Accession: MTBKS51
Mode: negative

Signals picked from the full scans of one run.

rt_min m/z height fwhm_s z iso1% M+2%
12.27 170.838 2.6e1 4 - - -
12.27 187.852 6.1e0 7 - - -
12.27 279.170 6.1e0 3 - - -
12.28 114.935 1.5e1 7 - - -
12.28 199.809 1.2e1 4 - - -
12.28 118.990 8.1e0 5 - - -
12.28 153.876 7.6e0 4 - - -
12.28 129.936 4.1e0 5 - - -
12.29 102.948 2.0e1 11 - - -
12.29 119.923 3.0e0 5 - - -
12.30 136.891 2.0e1 13 - - -
12.30 118.994 8.1e0 9 - - -
12.30 135.900 7.1e0 6 - - -
12.30 172.834 2.6e1 16 - - -
12.31 144.927 1.2e1 5 - - -
12.32 195.816 1.7e1 5 - - -
12.32 183.014 1.2e1 4 - - -
12.32 162.985 1.1e1 14 - - -
12.32 486.291 9.1e0 4 - - -
12.32 118.927 6.6e0 6 - - -
12.32 118.899 5.1e0 3 - - -
12.33 126.935 5.1e0 3 - - -
12.34 168.840 1.8e1 5 - - -
12.34 163.869 6.1e0 5 - - -
12.35 141.866 7.1e0 4 - - -
12.35 309.171 6.1e0 2 - - -
12.37 117.927 2.4e1 4 - - -
12.37 405.273 1.9e1 9 - - -
12.37 493.988 1.8e1 4 - - -
12.37 197.864 6.1e0 8 - - -
12.39 134.895 3.1e1 22 - - -
12.39 207.832 6.1e0 4 - - -
12.40 165.039 3.0e1 8 - - -
12.41 249.161 4.1e0 4 - - -
12.41 117.930 2.8e1 16 - - -
12.41 216.852 7.7e0 3 - - -
12.41 509.958 5.1e0 6 - - -
12.42 524.992 1.1e1 7 - - -
12.42 134.987 7.1e0 6 - - -
12.43 484.071 1.7e1 7 - - -
12.43 557.957 1.0e1 6 - - -
12.43 112.983 8.1e0 5 - - -
12.44 515.964 2.5e1 6 - - -
12.44 493.993 1.4e1 3 - - -
12.44 187.982 5.8e0 6 - - -
12.44 157.869 4.1e0 5 - - -
12.45 165.042 3.2e1 17 - - -
12.45 485.284 3.0e1 9 - - -
12.46 172.869 9.1e0 2 - - -
12.46 141.870 7.1e0 5 - - -
12.46 208.825 1.0e1 4 - - -
12.47 484.077 1.5e1 4 - - -
12.47 112.988 9.1e0 5 - - -
12.47 713.185 4.1e0 6 - - -
12.48 170.833 2.6e1 7 - - -
12.48 102.947 2.2e1 11 - - -
12.48 216.847 7.6e0 5 - - -
12.48 123.901 5.1e0 4 - - -
12.49 174.830 9.8e0 4 - - -
12.49 494.999 9.1e0 4 - - -
12.50 137.010 3.0e1 39 - - -
12.51 161.860 1.8e1 7 - - -
12.51 127.868 1.4e1 6 - - -
12.51 146.944 8.1e0 3 - - -
12.52 172.838 2.4e1 5 - - -
12.52 168.837 1.8e1 5 - - -
12.52 486.284 1.4e1 6 - - -
12.52 114.933 1.3e1 4 - - -
12.52 206.972 1.0e1 6 - - -
12.52 134.988 9.1e0 6 - - -
12.52 164.831 7.1e0 6 - - -
12.55 162.838 1.4e1 5 - - -
12.55 125.929 1.0e1 4 - - -
12.55 120.897 3.0e0 6 - - -
12.56 118.924 1.3e1 7 - - -
12.56 113.927 6.5e0 4 - - -
12.56 168.988 5.1e0 8 - - -
12.57 137.008 2.6e1 7 - - -
12.57 552.025 6.1e0 6 - - -
12.57 157.867 4.1e0 4 - - -
12.57 127.874 1.4e1 7 - - -
12.57 174.831 1.3e1 4 - - -
12.57 164.841 9.1e0 4 - - -
12.58 484.070 1.8e1 4 - - -
12.58 122.898 4.1e0 6 - - -
12.59 445.235 1.8e1 4 - - -
12.59 309.175 1.3e1 6 - - -
12.59 183.011 8.1e0 5 - - -
12.59 208.821 6.5e0 4 - - -
12.59 145.931 5.4e0 4 - - -
12.59 120.902 4.1e0 4 - - -
12.60 136.894 1.8e1 4 - - -
12.60 168.835 1.6e1 5 - - -
12.60 174.866 1.2e1 4 - - -
12.60 200.852 1.1e1 3 - - -
12.60 265.152 7.7e0 8 - - -
12.61 197.809 2.3e1 10 - - -
12.61 493.997 1.1e1 3 - - -
12.62 525.015 6.1e0 4 - - -
12.63 134.986 7.1e0 5 - - -
